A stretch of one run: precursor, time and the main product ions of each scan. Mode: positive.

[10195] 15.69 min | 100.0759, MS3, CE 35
56.0498, 57 / 100.0764, 100

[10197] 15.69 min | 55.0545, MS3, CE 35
51.5941, 79 / 51.9506, 100 / 53.1206, 87

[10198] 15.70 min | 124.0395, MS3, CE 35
66.0977, 8 / 78.0341, 14 / 80.0495, 41 / 109.1482, 8 / 124.0394, 100

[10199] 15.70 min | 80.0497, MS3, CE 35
53.0390, 17 / 57.5998, 5 / 70.1513, 5 / 80.0496, 100

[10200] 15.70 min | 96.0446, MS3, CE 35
58.8288, 10 / 62.1647, 9 / 74.0587, 9 / 78.0349, 15 / 84.0186, 8 / 87.1725, 9 / 93.5892, 10 / 96.0445, 100

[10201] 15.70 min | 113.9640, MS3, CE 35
60.2298, 81 / 65.3605, 83 / 65.8402, 83 / 66.0364, 80 / 69.8166, 97 / 72.1950, 100 / 74.5125, 88 / 89.1895, 86 / 89.7518, 86 / 93.5626, 82

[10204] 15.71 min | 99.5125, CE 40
50.5048, 71 / 55.0546, 100

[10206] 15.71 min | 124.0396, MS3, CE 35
58.4816, 10 / 60.6613, 10 / 68.4289, 10 / 74.4873, 11 / 78.0342, 26 / 80.0501, 46 / 83.0609, 12 / 84.1858, 11 / 124.0397, 100

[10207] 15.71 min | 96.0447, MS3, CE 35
78.0342, 18 / 96.0446, 100

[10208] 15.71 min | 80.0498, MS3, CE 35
53.0390, 19 / 80.0496, 100

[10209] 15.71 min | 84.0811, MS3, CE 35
54.0755, 4 / 55.0545, 9 / 56.0497, 59 / 67.0546, 4 / 73.1069, 4 / 82.0652, 4 / 84.0809, 100

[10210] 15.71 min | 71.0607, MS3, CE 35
50.6254, 22 / 55.0296, 38 / 56.0372, 54 / 57.5277, 22 / 58.6047, 22 / 71.0607, 100

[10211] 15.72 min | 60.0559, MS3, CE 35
51.2014, 89 / 54.8499, 95 / 57.2266, 92 / 57.4301, 100 / 57.4468, 83 / 57.7275, 84

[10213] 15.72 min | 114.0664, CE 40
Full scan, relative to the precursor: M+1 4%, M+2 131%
55.0545, 11 / 63.9279, 16 / 65.0488, 10 / 68.0499, 24 / 114.0665, 100

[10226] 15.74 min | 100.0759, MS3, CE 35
56.0499, 24 / 62.1964, 22 / 100.0762, 100

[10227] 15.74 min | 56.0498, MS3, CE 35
50.0413, 66 / 50.7666, 68 / 51.4262, 70 / 52.6438, 78 / 52.7744, 64 / 56.0494, 100

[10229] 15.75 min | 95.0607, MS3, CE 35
54.0344, 16 / 68.0499, 24 / 95.0605, 100

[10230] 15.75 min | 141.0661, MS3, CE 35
63.0976, 100 / 101.1055, 93

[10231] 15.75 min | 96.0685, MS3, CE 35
50.9181, 41 / 68.0499, 100

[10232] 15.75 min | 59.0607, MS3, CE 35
53.8201, 100

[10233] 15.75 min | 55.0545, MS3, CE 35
50.1776, 92 / 50.8763, 87 / 51.3365, 100 / 51.5848, 75 / 51.6987, 75 / 52.5299, 82 / 52.5453, 88

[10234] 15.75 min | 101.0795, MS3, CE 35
67.8468, 100 / 72.4815, 76 / 73.0278, 88 / 84.2271, 72

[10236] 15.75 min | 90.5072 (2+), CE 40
57.9350, 100 / 72.0771, 11 / 72.0809, 57 / 75.0315, 12 / 97.0099, 20 / 110.5086, 12 / 115.9642, 65 / 116.9721, 55 / 133.9749, 21 / 178.2740, 17

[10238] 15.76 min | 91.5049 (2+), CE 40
59.9305, 66 / 66.5982, 28 / 71.6719, 26 / 86.5869, 27 / 89.0021, 48 / 117.9597, 56 / 144.8902, 27 / 166.1267, 25 / 178.2742, 100

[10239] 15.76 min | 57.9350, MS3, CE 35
51.9866, 96 / 52.0426, 100 / 54.3265, 87 / 55.2988, 90

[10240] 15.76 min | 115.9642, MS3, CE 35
57.9353, 100 / 85.8584, 88 / 108.5336, 69

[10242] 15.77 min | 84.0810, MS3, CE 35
55.0547, 9 / 56.0497, 57 / 82.0654, 6 / 84.0810, 100

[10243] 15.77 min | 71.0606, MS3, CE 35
55.0292, 37 / 56.0373, 48 / 65.8818, 25 / 71.0608, 100

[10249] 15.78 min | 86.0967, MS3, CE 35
52.5106, 88 / 57.5507, 89 / 69.1564, 100 / 70.8489, 87 / 71.2012, 86 / 72.0398, 88 / 75.8907, 88 / 79.2499, 100 / 80.8104, 90 / 81.5937, 90

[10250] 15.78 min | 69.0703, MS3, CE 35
51.2892, 79 / 52.2340, 93 / 54.8992, 100 / 55.1450, 90 / 55.4203, 96 / 58.2377, 84 / 65.0434, 83 / 65.7578, 79 / 67.2189, 81

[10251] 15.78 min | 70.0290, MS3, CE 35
50.7910, 97 / 50.9424, 91 / 50.9771, 87 / 51.6535, 87 / 52.3740, 93 / 53.9872, 94 / 55.0450, 85 / 55.0518, 87 / 63.7452, 100 / 66.5024, 96

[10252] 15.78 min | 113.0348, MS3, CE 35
69.4359, 90 / 71.8028, 100 / 73.5912, 84

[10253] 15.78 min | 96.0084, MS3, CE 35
50.0221, 87 / 53.3751, 85 / 58.5630, 100 / 64.1056, 80 / 68.6831, 95 / 72.8237, 98 / 83.4201, 79 / 83.9005, 96 / 83.9275, 82 / 88.7283, 100

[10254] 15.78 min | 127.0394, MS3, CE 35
50.5652, 28 / 56.2653, 27 / 59.5021, 29 / 63.9482, 31 / 66.1948, 33 / 120.7717, 29 / 127.0392, 100

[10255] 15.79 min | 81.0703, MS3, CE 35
50.4422, 95 / 51.1517, 83 / 52.0487, 87 / 56.3046, 89 / 60.6518, 97 / 66.8006, 100 / 68.4019, 93 / 69.9327, 89 / 78.5426, 89 / 78.5715, 84

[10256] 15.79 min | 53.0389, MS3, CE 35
52.9553, 100

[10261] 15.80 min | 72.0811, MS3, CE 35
55.0545, 51 / 57.0575, 43 / 62.5070, 31 / 72.0813, 100

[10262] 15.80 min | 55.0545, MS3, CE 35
53.8578, 100

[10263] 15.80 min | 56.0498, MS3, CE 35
50.1196, 100

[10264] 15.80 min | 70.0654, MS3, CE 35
52.7291, 7 / 52.9441, 9 / 53.8611, 7 / 54.6736, 7 / 56.8261, 7 / 59.3379, 7 / 59.7375, 7 / 62.1189, 8 / 66.3196, 7 / 70.0652, 100

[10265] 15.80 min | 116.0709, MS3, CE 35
55.9842, 100 / 63.6156, 77 / 67.3560, 88

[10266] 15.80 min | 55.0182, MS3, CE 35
50.9190, 90 / 51.4380, 98 / 51.4995, 100 / 51.8215, 81 / 53.0240, 89 / 53.1936, 86

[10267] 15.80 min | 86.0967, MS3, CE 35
55.1459, 100 / 81.0189, 86 / 81.2560, 96

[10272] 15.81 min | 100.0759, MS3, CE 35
53.9954, 24 / 72.4455, 23 / 90.3168, 24 / 100.0762, 100

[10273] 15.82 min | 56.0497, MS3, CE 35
50.0055, 94 / 50.7571, 100 / 51.1108, 87 / 52.2944, 93 / 56.0493, 97

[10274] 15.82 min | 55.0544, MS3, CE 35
51.0064, 100

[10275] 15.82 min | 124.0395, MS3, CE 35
52.4794, 10 / 56.4324, 9 / 64.9546, 10 / 78.0339, 24 / 80.0499, 41 / 124.0397, 100

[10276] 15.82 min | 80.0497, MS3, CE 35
53.0390, 19 / 80.0497, 100

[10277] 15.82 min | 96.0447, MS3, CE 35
53.0362, 9 / 58.6710, 9 / 68.0498, 12 / 78.0347, 12 / 81.1760, 9 / 96.0445, 100

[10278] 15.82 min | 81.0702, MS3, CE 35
52.7658, 100 / 55.8319, 82 / 58.5819, 82

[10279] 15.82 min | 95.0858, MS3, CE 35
55.0546, 100 / 68.0318, 90

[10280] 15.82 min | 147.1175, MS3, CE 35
62.2412, 97 / 62.6724, 100

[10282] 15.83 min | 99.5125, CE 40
53.0387, 100

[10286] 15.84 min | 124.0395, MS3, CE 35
78.0341, 38 / 80.0501, 46 / 100.0190, 10 / 124.0394, 100

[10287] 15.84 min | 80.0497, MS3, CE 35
53.0390, 19 / 80.0497, 100

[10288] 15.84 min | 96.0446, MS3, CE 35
68.0498, 17 / 76.7976, 9 / 78.0340, 25 / 96.0447, 100

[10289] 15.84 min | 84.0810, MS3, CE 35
55.0544, 7 / 56.0497, 54 / 63.5621, 4 / 63.8470, 4 / 84.0809, 100

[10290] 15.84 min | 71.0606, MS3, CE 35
55.0294, 44 / 56.0372, 28 / 60.2270, 25 / 66.2058, 27 / 71.0606, 100

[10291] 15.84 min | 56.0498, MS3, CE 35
50.0535, 100

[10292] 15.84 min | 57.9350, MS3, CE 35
57.9351, 100

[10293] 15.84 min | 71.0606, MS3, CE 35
55.0290, 71 / 71.0605, 100

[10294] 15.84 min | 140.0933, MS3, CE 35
68.4820, 70 / 70.0400, 77 / 71.0611, 85 / 78.8155, 81 / 101.5511, 74 / 135.4128, 72 / 140.0928, 100

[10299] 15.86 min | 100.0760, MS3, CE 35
56.0500, 27 / 89.0927, 20 / 100.0763, 100

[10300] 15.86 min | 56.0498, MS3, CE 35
50.2612, 70 / 51.4810, 68 / 51.5898, 65 / 52.8471, 64 / 52.9467, 60 / 56.0501, 100

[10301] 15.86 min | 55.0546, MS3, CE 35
51.0133, 100 / 53.1231, 91

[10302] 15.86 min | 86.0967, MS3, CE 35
59.3704, 37 / 86.0963, 100

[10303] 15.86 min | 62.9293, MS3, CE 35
50.8327, 42 / 51.5424, 42 / 58.4001, 39 / 61.3654, 50 / 62.9296, 100

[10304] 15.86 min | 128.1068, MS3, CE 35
57.0404, 100 / 103.9475, 95

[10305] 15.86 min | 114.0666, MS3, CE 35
51.8005, 87 / 52.9303, 90 / 55.7680, 90 / 59.1220, 87 / 65.6300, 90 / 78.4452, 96 / 79.9820, 88 / 100.4069, 91 / 103.3008, 100 / 104.4266, 91

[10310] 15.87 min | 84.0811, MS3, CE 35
58.6999, 99 / 59.7102, 94 / 59.8029, 88 / 64.5266, 93 / 65.9527, 91 / 68.5588, 100 / 73.4828, 91 / 74.0849, 87 / 78.1575, 88 / 81.2175, 97

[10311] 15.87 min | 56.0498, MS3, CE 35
50.6209, 87 / 52.9768, 100 / 54.3656, 95

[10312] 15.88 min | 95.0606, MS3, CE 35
51.6037, 15 / 54.0345, 18 / 59.6199, 14 / 62.2619, 15 / 68.0497, 34 / 91.1926, 14 / 95.0602, 100

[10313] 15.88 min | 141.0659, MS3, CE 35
96.0684, 100 / 110.6651, 83

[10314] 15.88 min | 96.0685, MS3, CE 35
62.7155, 74 / 68.0496, 100 / 80.6524, 74 / 89.2293, 79

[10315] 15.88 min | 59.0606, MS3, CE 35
59.3317, 100

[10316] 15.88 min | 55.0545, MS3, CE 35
50.1402, 95 / 50.9914, 100

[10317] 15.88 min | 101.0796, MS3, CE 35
58.8322, 90 / 63.1216, 74 / 87.5128, 100

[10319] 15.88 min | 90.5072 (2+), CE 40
57.9351, 100 / 72.0810, 68 / 74.9378, 13 / 79.2780, 12 / 97.0096, 23 / 115.9643, 64 / 116.9721, 61 / 133.9749, 35 / 144.6205, 13 / 178.2831, 31

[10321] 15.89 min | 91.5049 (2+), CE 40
59.9305, 91 / 80.5746, 26 / 84.3902, 23 / 85.4166, 25 / 86.7358, 27 / 117.9598, 60 / 160.1142, 30 / 178.2807, 100 / 182.6970, 28

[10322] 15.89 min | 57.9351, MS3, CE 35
57.9351, 100

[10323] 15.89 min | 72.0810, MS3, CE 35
50.5083, 87 / 50.6385, 77 / 52.6844, 83 / 53.7371, 80 / 55.0986, 100 / 62.7223, 95 / 63.6707, 87 / 63.6956, 76 / 67.2935, 84 / 70.0245, 87

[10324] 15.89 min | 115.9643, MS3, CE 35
74.9378, 100 / 85.6782, 83

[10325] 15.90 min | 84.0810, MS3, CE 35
55.0546, 9 / 56.0497, 62 / 62.4193, 4 / 82.0654, 7 / 84.0809, 100

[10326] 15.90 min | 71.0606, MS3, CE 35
55.0295, 45 / 56.0376, 43 / 68.8784, 26 / 71.0607, 100

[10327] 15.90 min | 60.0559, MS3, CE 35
54.8629, 82 / 58.4319, 100

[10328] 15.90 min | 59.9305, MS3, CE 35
51.3349, 100

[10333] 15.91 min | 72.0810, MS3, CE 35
54.3381, 31 / 55.0545, 40 / 57.0572, 30 / 58.5017, 28 / 72.0813, 100

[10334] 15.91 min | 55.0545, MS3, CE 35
51.9679, 100

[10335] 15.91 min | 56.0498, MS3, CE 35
50.5243, 75 / 51.3735, 74 / 51.8317, 66 / 53.8940, 61 / 54.2712, 74 / 56.0497, 100

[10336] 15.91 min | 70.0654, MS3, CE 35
52.0072, 8 / 70.0654, 100

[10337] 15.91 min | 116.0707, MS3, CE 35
57.4794, 87 / 58.0995, 100 / 58.5129, 80 / 60.4897, 85 / 82.1553, 88 / 83.4710, 82 / 84.7032, 81 / 86.4820, 80 / 106.1322, 82 / 113.6705, 91

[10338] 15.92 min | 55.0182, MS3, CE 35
54.2981, 100

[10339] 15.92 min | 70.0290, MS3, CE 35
50.8899, 100 / 51.1942, 76 / 51.2308, 76 / 52.6313, 77 / 55.2228, 76 / 55.4897, 86 / 56.0142, 77 / 60.8856, 82 / 61.8108, 78 / 64.4162, 80

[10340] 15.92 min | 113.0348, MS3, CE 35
65.6914, 94 / 96.2620, 100

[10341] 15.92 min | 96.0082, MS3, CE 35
57.5059, 89 / 61.8640, 91 / 62.4894, 91 / 62.5259, 90 / 68.4122, 95 / 71.9193, 100 / 73.0586, 90 / 79.6057, 89 / 83.3486, 94 / 88.2758, 95

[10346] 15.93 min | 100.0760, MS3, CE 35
50.2572, 23 / 51.1405, 22 / 54.5331, 23 / 56.6152, 27 / 57.3007, 24 / 60.3164, 24 / 62.7865, 22 / 63.3126, 21 / 81.9598, 21 / 100.0760, 100

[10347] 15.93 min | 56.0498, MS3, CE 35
51.4358, 100 / 53.3337, 78

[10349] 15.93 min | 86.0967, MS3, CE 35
54.0236, 85 / 56.0560, 85 / 59.2363, 84 / 64.2482, 100 / 69.4167, 83 / 70.6586, 84 / 79.0776, 83 / 80.0162, 80 / 81.0541, 85 / 82.9829, 90

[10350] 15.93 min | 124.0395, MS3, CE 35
78.0342, 15 / 80.0499, 41 / 96.0438, 13 / 104.5370, 9 / 124.0396, 100

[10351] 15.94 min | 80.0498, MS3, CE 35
53.0389, 20 / 80.0498, 100

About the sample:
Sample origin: Homo sapiens
Mass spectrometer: Thermo Fusion Tribrid Orbitrap
Extract: 80% methanol with 0.1% formic acid
Material: feces
Sample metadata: chromatography: Reversed phase; BEH C18 column (2.1 × 100 mm, 1.7 µm particle size; ); treatment: defined diet
Project: Global profiling for human feces
